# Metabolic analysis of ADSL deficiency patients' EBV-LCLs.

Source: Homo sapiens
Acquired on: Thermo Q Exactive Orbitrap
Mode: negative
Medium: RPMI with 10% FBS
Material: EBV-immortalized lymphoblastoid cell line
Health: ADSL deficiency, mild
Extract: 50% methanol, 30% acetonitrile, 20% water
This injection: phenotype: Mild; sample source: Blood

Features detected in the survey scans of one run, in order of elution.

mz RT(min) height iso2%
406.824 18.40 1.0e5 -
190.892 18.40 9.3e4 -
219.186 18.40 8.3e4 -
200.921 18.40 7.3e4 -
460.755 18.40 5.8e4 -
376.811 18.40 5.6e4 -
224.884 18.40 5.4e4 -
604.739 18.40 5.3e4 -
99.009 18.40 4.9e4 -
358.800 18.42 6.4e5 -
298.862 18.42 5.9e5 -
420.801 18.42 4.3e5 -
100.965 18.42 3.7e5 -
292.828 18.42 3.6e5 -
254.872 18.42 3.0e5 -
238.898 18.42 2.8e5 -
172.926 18.42 2.3e5 -
436.775 18.42 2.3e5 -
119.002 18.42 2.1e5 -
480.738 18.42 1.9e5 -
398.818 18.42 1.9e5 -
123.981 18.42 1.9e5 -
177.931 18.42 1.8e5 -
156.939 18.42 1.7e5 -
300.860 18.42 1.6e5 -
183.965 18.42 1.6e5 -
134.970 18.42 1.3e5 -
414.766 18.42 1.2e5 -
520.757 18.42 1.2e5 -
374.773 18.42 1.1e5 -
210.882 18.42 1.1e5 -
294.826 18.42 1.1e5 -
360.862 18.42 9.6e4 -
496.712 18.42 9.5e4 -
256.870 18.42 8.7e4 -
482.737 18.42 7.1e4 -
240.858 18.42 6.8e4 -
272.838 18.42 6.8e4 -
376.801 18.42 6.5e4 -
114.938 18.42 4.8e4 -
254.863 18.44 3.1e5 -
338.816 18.44 2.3e5 -
218.914 18.44 2.2e5 -
360.798 18.44 2.0e5 -
580.694 18.44 7.9e4 -
438.773 18.44 7.4e4 -
376.772 18.44 7.0e4 -
114.980 18.44 6.9e4 -
294.855 18.44 5.9e4 -
262.904 18.46 1.7e5 -
116.955 18.46 1.5e5 -
196.926 18.46 9.2e4 -
194.949 18.46 6.3e4 -
400.817 18.46 5.2e4 -
125.900 18.48 1.9e5 -
134.926 18.48 1.3e5 -
116.964 18.48 1.0e5 -
116.947 18.48 7.7e4 -
123.902 18.53 5.0e5 -
219.164 18.53 9.4e4 -
115.004 18.53 4.9e4 -
554.754 18.57 5.9e4 -
532.771 18.57 4.8e4 -
432.816 18.61 1.9e5 -
472.809 18.61 6.1e4 -
114.938 18.61 5.4e4 -
99.009 18.61 5.0e4 -
538.781 18.65 6.3e4 -
416.842 18.67 2.2e5 -
344.853 18.67 6.0e4 -
410.825 18.67 5.4e4 -
168.973 18.67 4.8e4 -
350.870 18.70 2.2e5 -
408.855 18.70 6.0e4 -
219.143 18.70 6.0e4 -
95.986 18.72 4.2e5 -
352.865 18.72 6.3e4 -
85.012 18.72 5.0e4 -
628.772 18.72 4.8e4 -
96.988 18.74 1.1e5 -
456.835 18.74 6.9e4 -
522.806 18.74 6.6e4 -
355.873 18.76 5.9e4 -
101.981 18.80 8.7e4 -
99.009 18.80 5.0e4 -
334.897 18.84 3.7e5 -
400.868 18.84 3.4e5 -
294.904 18.84 3.3e5 -
80.917 18.84 2.2e5 -
268.925 18.84 1.5e5 -
440.861 18.84 1.0e5 -
158.944 18.84 9.7e4 -
506.833 18.84 8.0e4 -
367.882 18.84 5.9e4 -
612.798 18.84 5.5e4 -
458.829 18.84 5.2e4 -
347.886 18.87 1.0e5 -
364.874 18.87 9.3e4 -
405.847 18.87 5.3e4 -
105.936 18.89 4.6e5 -
